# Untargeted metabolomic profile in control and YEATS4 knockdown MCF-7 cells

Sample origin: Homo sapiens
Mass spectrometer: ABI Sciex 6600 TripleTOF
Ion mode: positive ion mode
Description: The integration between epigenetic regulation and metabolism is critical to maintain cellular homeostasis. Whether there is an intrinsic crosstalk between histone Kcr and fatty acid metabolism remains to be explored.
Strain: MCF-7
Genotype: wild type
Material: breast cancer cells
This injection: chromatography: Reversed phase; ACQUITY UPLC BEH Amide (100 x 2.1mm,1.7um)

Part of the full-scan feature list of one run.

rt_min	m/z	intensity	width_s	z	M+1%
5.51	230.194	4.3e3	4	1	16
5.52	387.088	1.2e4	3	-	-
5.52	291.987	1.1e4	3	-	-
5.52	141.989	1.1e4	3	-	-
5.52	223.996	5.1e3	3	-	-
5.52	297.051	1.8e3	2	-	-
5.54	256.024	8.2e3	10	-	-
5.54	373.994	7.0e3	3	-	-
5.54	455.999	4.8e3	8	-	-
5.54	361.993	3.1e3	8	-	-
5.54	518.004	2.8e3	8	-	-
5.55	321.999	9.6e3	8	-	-
5.55	410.055	9.1e3	6	-	-
5.55	404.004	6.3e3	8	-	-
5.55	200.076	5.9e3	4	-	-
5.55	216.029	3.4e3	7	-	-
5.55	538.006	2.8e3	6	-	-
5.55	444.000	2.4e3	8	-	-
5.55	620.011	2.3e3	7	-	-
5.57	125.025	1.3e4	5	-	-
5.57	492.060	1.2e4	6	-	-
5.57	266.107	1.1e4	4	-	-
5.57	62.983	7.9e3	8	-	-
5.57	486.011	7.6e3	6	-	-
5.57	348.113	2.9e3	3	-	-
5.57	546.412	2.2e3	5	-	-
5.58	574.934	1.3e4	5	-	-
5.58	1113.040	1.2e4	4	1	45
5.58	849.977	1.2e4	4	1	34
5.58	814.037	1.1e4	4	1	26
5.58	391.009	1.0e4	6	-	-
5.58	462.049	1.0e4	5	-	-
5.58	656.075	9.6e3	5	-	-
5.58	539.490	9.5e3	4	-	-
5.58	943.965	9.4e3	4	1	33
5.58	568.515	9.0e3	3	2	50
5.58	715.485	8.7e3	4	2	49
5.58	756.490	8.3e3	4	2	52
5.58	551.471	8.1e3	5	2	39
5.58	674.482	8.1e3	5	2	50
5.58	510.466	8.0e3	5	2	45
5.58	626.062	7.8e3	5	1	27
5.58	650.518	7.5e3	4	-	-
5.58	686.462	6.8e3	5	2	64
5.58	563.455	6.6e3	4	2	104
5.58	738.082	6.4e3	5	-	-
5.58	955.947	6.3e3	4	1	38
5.58	984.969	6.1e3	4	2	79
5.58	604.457	5.7e3	4	2	44
5.58	850.475	5.7e3	4	2	70
5.58	498.486	5.3e3	5	2	54
5.58	522.450	5.2e3	6	2	47
5.58	825.004	5.2e3	5	-	-
5.58	978.046	5.1e3	3	-	-
5.58	867.517	5.0e3	3	-	-
5.58	766.959	5.0e3	6	-	-
5.58	1066.974	4.9e3	4	2	80
5.58	902.095	4.6e3	3	-	-
5.58	739.450	4.5e3	4	-	-
5.58	657.441	4.4e3	5	-	-
5.58	820.091	4.4e3	4	-	-
5.58	908.526	4.2e3	3	-	-
5.58	721.905	3.9e3	4	-	-
5.58	1026.475	3.8e3	4	-	-
5.58	915.443	3.7e3	4	2	114
5.58	949.525	3.6e3	3	-	-
5.58	380.042	3.2e3	6	-	-
5.58	1090.936	3.2e3	4	-	-
5.58	647.491	3.2e3	4	-	-
5.58	553.503	3.1e3	4	-	-
5.58	954.088	2.7e3	3	-	-
5.58	594.505	2.6e3	3	-	-
5.58	659.473	2.5e3	4	-	-
5.58	927.422	2.3e3	3	2	142
5.58	869.997	2.3e3	7	-	-
5.58	700.477	2.2e3	4	-	-
5.58	565.481	2.1e3	4	-	-
5.59	810.953	1.3e4	6	1	22
5.59	615.939	1.3e4	5	-	-
5.59	622.978	1.3e4	6	1	28
5.59	914.941	1.3e4	5	1	33
5.59	1136.997	1.3e4	4	1	39
5.59	974.967	1.3e4	4	1	22
5.59	826.012	1.3e4	4	2	52
5.59	533.930	1.2e4	6	-	-
5.59	861.957	1.2e4	4	1	24
5.59	468.963	1.2e4	4	2	28
5.59	656.939	1.1e4	7	-	-
5.59	1089.077	1.1e4	4	1	40
5.59	902.959	1.1e4	4	1	24
5.59	1078.960	1.0e4	4	1	39
5.59	878.998	1.0e4	4	2	80
5.59	931.983	1.0e4	4	1	36
5.59	742.998	1.0e4	4	-	-
5.59	951.004	1.0e4	4	1	30
5.59	920.004	9.9e3	4	2	58
5.59	1160.966	9.6e3	4	1	40
5.59	621.498	9.5e3	4	-	-
5.59	791.930	9.5e3	3	1	37
5.59	633.478	9.3e3	5	-	-
